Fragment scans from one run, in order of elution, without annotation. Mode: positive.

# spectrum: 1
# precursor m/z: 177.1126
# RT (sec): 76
(116.0048, 100)  (146.0068, 49)  (101.0031, 48)  (106.9998, 40)  (147.0043, 24)
(125.0105, 23)  (137.0010, 21)  (97.9931, 18)  (148.0040, 9)  (117.0026, 8)
(126.0104, 6)  (161.0212, 6)
//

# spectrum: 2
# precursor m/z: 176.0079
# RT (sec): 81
(116.0043, 100)  (146.0070, 68)  (137.0013, 22)  (101.0037, 21)  (125.0100, 20)
(107.0000, 18)  (117.0051, 18)  (147.0035, 14)  (97.9941, 14)  (108.9944, 12)
(126.0066, 8)  (148.0037, 6)  (155.0092, 6)  (118.9975, 5)  (117.9988, 5)
//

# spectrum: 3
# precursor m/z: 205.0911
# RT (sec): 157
(205.0905, 100)  (189.0452, 18)  (163.0267, 12)  (126.0462, 11)  (183.0784, 11)
(161.0656, 11)  (100.9912, 9)  (145.0199, 9)  (148.0588, 6)  (181.0368, 5)
//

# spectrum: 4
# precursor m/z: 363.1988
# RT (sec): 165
(363.1986, 100)  (347.1665, 8)  (345.1740, 7)  (361.1797, 7)  (136.0626, 7)
(285.1367, 7)  (347.1245, 6)  (331.0968, 6)  (195.0767, 5)  (242.0992, 5)
(346.1252, 5)  (348.1387, 4)  (164.0703, 4)  (273.0771, 4)  (255.1124, 4)
(305.0642, 4)
//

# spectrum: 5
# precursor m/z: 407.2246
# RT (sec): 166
(407.2245, 100)  (283.1774, 14)  (405.2078, 11)  (247.0840, 10)  (185.1136, 10)
(199.0636, 8)  (219.0915, 8)  (265.0910, 7)  (405.1693, 7)  (389.1930, 7)
(201.0796, 6)  (284.1734, 6)  (148.0350, 6)  (391.1363, 6)  (245.0613, 6)
(282.0937, 6)  (230.0836, 6)  (309.0963, 6)  (175.0635, 5)  (253.1019, 5)
(145.0980, 5)  (405.1329, 5)  (283.0644, 5)  (124.8338, 4)  (343.1956, 4)
(243.1137, 4)  (211.0704, 4)  (343.0919, 4)  (133.0647, 4)  (269.0776, 4)
(371.0869, 4)  (193.0699, 4)  (215.1162, 4)
//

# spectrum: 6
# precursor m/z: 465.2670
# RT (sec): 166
(465.2667, 100)  (245.0769, 9)  (301.0879, 8)  (384.1505, 7)  (448.2127, 6)
(333.1481, 6)  (191.0849, 5)  (371.1112, 5)  (268.0788, 5)  (303.1365, 5)
//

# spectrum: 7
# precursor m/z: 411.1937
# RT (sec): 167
(411.1957, 100)  (409.1484, 7)  (409.2262, 6)  (158.0550, 6)  (185.1200, 5)
(193.0786, 5)  (375.2015, 5)  (259.0615, 5)  (295.1765, 5)  (395.0979, 5)
(201.0790, 5)  (247.0867, 5)  (335.1418, 4)  (249.0878, 4)  (133.0792, 4)
(348.1772, 4)  (207.1011, 3)  (227.0737, 3)
//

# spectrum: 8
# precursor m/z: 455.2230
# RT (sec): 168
(455.2220, 100)  (165.0563, 7)  (190.0868, 6)  (419.2284, 6)  (438.1736, 6)
(424.2089, 5)  (162.0198, 5)  (435.2122, 5)  (276.0865, 5)  (255.1570, 4)
(305.1622, 4)  (375.0875, 4)  (436.1836, 4)  (396.1204, 3)  (110.0999, 3)
(213.1099, 3)
//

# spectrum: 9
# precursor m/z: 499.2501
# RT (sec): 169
(499.2493, 100)  (349.1804, 7)  (158.0924, 6)  (177.0910, 5)  (163.1323, 5)
(337.1314, 4)  (259.0728, 4)  (496.2755, 4)  (337.1068, 4)  (463.2485, 4)
(497.2397, 4)  (230.0837, 3)  (185.1173, 3)  (496.2221, 3)  (275.0976, 3)
(253.1404, 3)  (283.1777, 3)  (334.0874, 3)  (423.1374, 3)  (348.1729, 3)
(497.1871, 3)  (240.1493, 3)  (270.0904, 3)  (317.1368, 3)  (466.2222, 3)
(307.1352, 3)  (155.1173, 3)  (303.1394, 3)  (329.1797, 3)  (229.1342, 3)
(269.1693, 3)
//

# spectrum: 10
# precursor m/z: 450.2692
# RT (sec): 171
(327.2004, 100)  (328.2030, 15)  (450.2705, 14)  (107.0487, 12)  (417.1279, 8)
(133.0847, 7)  (431.2140, 6)  (239.1487, 6)  (448.2656, 6)  (269.1705, 6)
(264.0882, 5)  (185.1156, 5)  (147.1151, 5)  (327.1122, 4)  (314.1158, 4)
//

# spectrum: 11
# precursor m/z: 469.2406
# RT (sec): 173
(469.2403, 100)  (305.1562, 91)  (283.1740, 22)  (306.1587, 21)  (424.2015, 10)
(147.0808, 9)  (307.1613, 8)  (257.1758, 8)  (225.0981, 8)  (303.1332, 7)
(309.1124, 7)  (423.1981, 7)  (253.1289, 6)  (467.2283, 6)  (467.1456, 5)
(296.1391, 5)  (186.9542, 5)  (261.0916, 5)  (241.0683, 5)  (176.0661, 5)
//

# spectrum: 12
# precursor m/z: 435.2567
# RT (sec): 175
(435.2564, 100)  (349.1828, 3)  (161.0942, 2)  (255.1642, 2)  (127.0367, 2)
(433.2612, 2)  (231.1144, 2)  (419.1467, 2)  (331.1344, 1)  (208.0589, 1)
(255.0599, 1)  (287.1458, 1)  (371.1245, 1)  (385.1646, 1)  (225.0893, 1)
(315.1466, 1)  (335.1470, 1)
//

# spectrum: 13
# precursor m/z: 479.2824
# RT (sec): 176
(479.2822, 100)  (393.2063, 5)  (297.1682, 4)  (476.3297, 3)  (161.0942, 3)
(177.0947, 3)  (281.1699, 3)  (327.2012, 3)  (279.1551, 2)  (137.0626, 2)
(439.1935, 2)  (160.0886, 2)  (171.0626, 2)  (464.1781, 2)  (107.0478, 2)
(419.2354, 2)  (477.0785, 2)  (250.9800, 2)  (451.2324, 2)  (379.1720, 1)
(335.1369, 1)  (411.1984, 1)  (440.1996, 1)  (305.1552, 1)  (395.1685, 1)
(160.0468, 1)  (302.9892, 1)  (315.0932, 1)  (477.2169, 1)  (207.1327, 1)
(385.1765, 1)  (119.0498, 1)  (428.2113, 1)
//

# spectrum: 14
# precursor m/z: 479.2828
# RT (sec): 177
(479.2822, 100)  (297.1669, 5)  (279.1582, 4)  (177.0905, 4)  (271.1151, 3)
(147.1174, 3)  (199.0943, 3)  (303.1390, 3)  (439.1935, 3)  (349.1735, 3)
(332.0784, 2)  (289.1069, 2)  (335.1445, 2)  (451.2313, 2)  (393.2099, 2)
(281.1784, 2)  (135.0808, 2)  (119.0467, 2)  (459.2590, 2)
//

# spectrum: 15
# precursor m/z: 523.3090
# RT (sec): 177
(523.3080, 100)  (243.1203, 6)  (437.2323, 5)  (199.0910, 4)  (171.1171, 4)
(193.0889, 4)  (161.1001, 4)  (467.2384, 3)  (347.2260, 3)  (484.2251, 3)
(365.2379, 3)  (421.1460, 3)  (149.0952, 3)  (507.2672, 3)  (303.1388, 2)
(324.2064, 2)  (219.1212, 2)  (403.1187, 2)
//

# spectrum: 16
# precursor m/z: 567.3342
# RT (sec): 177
(567.3347, 100)  (285.1349, 8)  (327.1419, 7)  (483.2163, 6)  (565.2856, 6)
(335.1205, 6)  (111.0779, 5)  (245.0514, 5)  (131.0854, 5)  (437.2451, 5)
(185.1209, 4)
//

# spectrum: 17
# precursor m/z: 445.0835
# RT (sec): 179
(261.1302, 100)  (445.0826, 80)  (262.1315, 21)  (149.0227, 15)  (240.1485, 12)
(237.0760, 11)  (336.1518, 9)  (193.0473, 9)  (239.1489, 9)  (283.1866, 8)
(443.1873, 8)  (443.2280, 8)  (369.0612, 7)  (241.1520, 7)
//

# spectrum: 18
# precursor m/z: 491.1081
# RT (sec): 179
(305.1579, 100)  (491.1075, 44)  (489.1089, 35)  (306.1595, 15)  (307.1624, 7)
(261.1273, 5)
//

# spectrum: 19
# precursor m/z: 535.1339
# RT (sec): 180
(349.1830, 100)  (535.1334, 47)  (533.1371, 38)  (350.1873, 17)  (401.0924, 6)
(305.1556, 6)
//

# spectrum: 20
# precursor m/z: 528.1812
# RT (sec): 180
(327.2002, 100)  (328.2025, 13)  (365.2332, 9)  (347.2247, 9)  (177.1119, 8)
(133.0856, 8)  (528.1874, 6)  (184.9600, 6)  (329.2021, 6)  (367.2513, 6)
(525.2740, 5)  (105.0671, 5)  (349.2348, 5)  (159.0764, 4)  (283.1810, 4)
//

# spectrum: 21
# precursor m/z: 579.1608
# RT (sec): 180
(393.2088, 100)  (577.1624, 50)  (579.1596, 47)  (394.2134, 34)  (577.2429, 9)
(349.1844, 7)  (543.2573, 6)  (395.2121, 6)  (255.1090, 6)  (197.0915, 5)
(303.1429, 5)  (229.1351, 5)  (349.2334, 5)  (207.1087, 5)  (275.1972, 5)
(351.2462, 5)  (517.1887, 5)  (259.2107, 4)  (191.1087, 4)  (542.2623, 4)
//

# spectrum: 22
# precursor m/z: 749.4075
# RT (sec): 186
(749.4042, 100)  (431.2130, 24)  (135.0790, 24)  (279.1332, 15)  (316.1849, 15)
(299.1597, 14)  (272.1622, 11)  (414.1869, 11)  (100.1095, 10)  (300.1556, 9)
(201.0824, 9)  (282.1480, 9)  (269.0993, 9)  (271.1654, 9)  (259.1591, 8)
(280.1319, 8)  (173.0900, 8)  (185.1285, 8)  (432.2146, 8)  (185.1629, 8)
(491.3003, 8)  (278.1365, 8)  (446.2261, 8)  (430.2817, 7)  (605.3011, 7)
(317.1880, 7)  (348.1505, 7)  (164.1062, 6)  (246.1791, 6)  (464.2602, 6)
(183.0863, 6)  (288.2004, 6)  (428.2205, 6)  (227.1044, 6)  (239.1136, 6)
(462.2677, 6)
//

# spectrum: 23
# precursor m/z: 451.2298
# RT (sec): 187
(451.2302, 100)  (111.0414, 9)  (179.0720, 9)  (141.0475, 8)  (199.0921, 8)
(189.0502, 8)  (301.1186, 7)  (215.0848, 6)  (129.0770, 5)  (261.1104, 5)
(401.1768, 5)  (107.0480, 5)  (136.0774, 5)  (243.1099, 5)
//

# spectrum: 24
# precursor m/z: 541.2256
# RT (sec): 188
(541.2271, 100)  (539.2822, 31)  (327.2008, 17)  (369.1500, 15)  (155.0715, 14)
(395.1673, 12)  (173.0803, 11)  (301.1603, 8)  (393.2204, 8)  (198.9715, 8)
(507.2472, 8)  (526.2087, 7)  (349.1840, 7)  (133.0896, 6)  (370.1558, 6)
(163.0762, 6)  (350.1898, 6)  (137.0477, 6)  (215.0822, 6)
//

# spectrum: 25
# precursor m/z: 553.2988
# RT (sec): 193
(553.2968, 100)  (349.1839, 40)  (229.1448, 10)  (350.1959, 9)  (551.2543, 7)
(508.2674, 6)  (155.1037, 6)  (551.1199, 6)  (341.2488, 5)  (240.0814, 5)
(281.0958, 5)  (131.0780, 5)  (351.1923, 5)
//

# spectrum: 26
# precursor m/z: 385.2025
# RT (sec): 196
(385.2024, 100)  (135.0796, 11)  (136.9765, 7)  (383.1987, 4)  (305.2481, 4)
//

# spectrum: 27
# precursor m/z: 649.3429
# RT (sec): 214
(649.3407, 100)  (487.2919, 24)  (387.1843, 4)  (156.0325, 4)  (421.1347, 3)
(351.2457, 3)  (235.2097, 2)
//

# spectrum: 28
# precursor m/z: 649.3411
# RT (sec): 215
(649.3405, 100)  (487.2862, 17)  (488.2884, 4)  (365.1068, 4)  (304.2594, 4)
(285.2390, 3)  (421.1326, 3)  (235.1974, 2)  (217.1996, 2)  (489.2877, 2)
//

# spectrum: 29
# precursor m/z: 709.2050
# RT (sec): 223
(709.2056, 100)  (707.2048, 77)  (634.1782, 13)  (635.1738, 12)  (666.2206, 11)
(663.2111, 10)  (636.1758, 8)  (665.2120, 8)  (541.2372, 7)  (540.2607, 7)
(647.1945, 6)  (664.2177, 6)  (649.1783, 6)  (561.1431, 6)  (563.1563, 6)
(637.1818, 6)  (467.2419, 5)  (532.1735, 5)  (583.3022, 5)  (662.2023, 4)
(633.1656, 4)  (649.3447, 4)  (564.1468, 4)  (707.3445, 4)  (677.1777, 4)
(542.2892, 3)  (579.1823, 3)  (590.1844, 3)  (439.2005, 3)  (706.2017, 3)
(385.1864, 3)
//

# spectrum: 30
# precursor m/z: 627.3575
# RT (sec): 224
(303.2534, 100)  (285.2421, 74)  (211.2049, 34)  (304.2573, 22)  (163.0605, 16)
(286.2452, 13)  (229.2144, 8)  (551.2454, 8)  (95.0841, 7)  (212.2091, 5)
//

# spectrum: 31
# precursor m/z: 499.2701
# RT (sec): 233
(499.2716, 100)  (203.1040, 3)  (229.1426, 3)  (172.1021, 3)  (213.1611, 3)
//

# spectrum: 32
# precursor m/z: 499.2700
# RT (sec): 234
(499.2691, 100)  (229.1459, 3)  (313.1584, 2)
//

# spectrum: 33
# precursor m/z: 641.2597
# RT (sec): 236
(641.2614, 100)  (568.2281, 21)  (553.2141, 20)  (565.2459, 15)  (597.2762, 14)
(261.2209, 13)  (495.2288, 11)  (539.2300, 11)  (503.2063, 10)  (540.2371, 10)
(582.2560, 10)  (550.2133, 10)  (569.2415, 9)  (548.2350, 8)  (467.2031, 8)
(609.2289, 8)  (536.2426, 8)  (303.2542, 7)  (317.2729, 7)  (567.2185, 7)
(555.2311, 7)  (626.2279, 6)  (299.2629, 6)  (551.2222, 6)  (570.2282, 6)
(523.2296, 6)  (596.2581, 6)  (554.2172, 6)  (595.2712, 6)  (521.2165, 5)
(566.2451, 5)
//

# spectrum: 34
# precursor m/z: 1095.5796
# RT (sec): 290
(539.2896, 100)  (239.2374, 28)  (540.2896, 23)  (541.2913, 8)  (313.2737, 8)
(537.3054, 7)  (240.2346, 6)  (190.9993, 6)  (314.2704, 5)  (151.0052, 4)
(221.2293, 4)  (111.0429, 4)
//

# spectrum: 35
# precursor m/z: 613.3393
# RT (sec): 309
(613.3375, 100)  (163.1437, 4)  (313.2749, 4)  (331.2866, 4)  (610.3762, 3)
//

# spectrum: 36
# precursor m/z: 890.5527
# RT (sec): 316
(890.5527, 100)  (133.0847, 8)  (601.2756, 8)  (147.0850, 7)  (888.2834, 6)
(886.5981, 6)  (887.5807, 6)
//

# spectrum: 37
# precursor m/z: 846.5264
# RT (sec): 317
(846.5289, 100)  (842.5820, 8)  (843.5818, 7)
//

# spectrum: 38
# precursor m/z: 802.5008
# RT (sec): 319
(802.5016, 100)  (798.5504, 5)  (799.5444, 3)  (121.0591, 2)  (287.1524, 1)
(147.0862, 1)  (243.1205, 1)  (552.2985, 1)
//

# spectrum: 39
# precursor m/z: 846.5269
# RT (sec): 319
(846.5265, 100)  (842.5804, 7)  (233.1835, 5)  (843.5723, 3)  (235.1969, 3)
(844.5641, 3)
//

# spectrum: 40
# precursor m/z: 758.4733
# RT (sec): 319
(758.4745, 100)  (754.5241, 3)  (233.1889, 2)  (737.4900, 2)  (133.0901, 2)
(755.5319, 2)  (756.8043, 1)
//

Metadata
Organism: Cyanobacteria
Instrument: maXis
Title: Cyanobacteria Plate 32 33 34
Tags: cyanobacterial extracts
Accession: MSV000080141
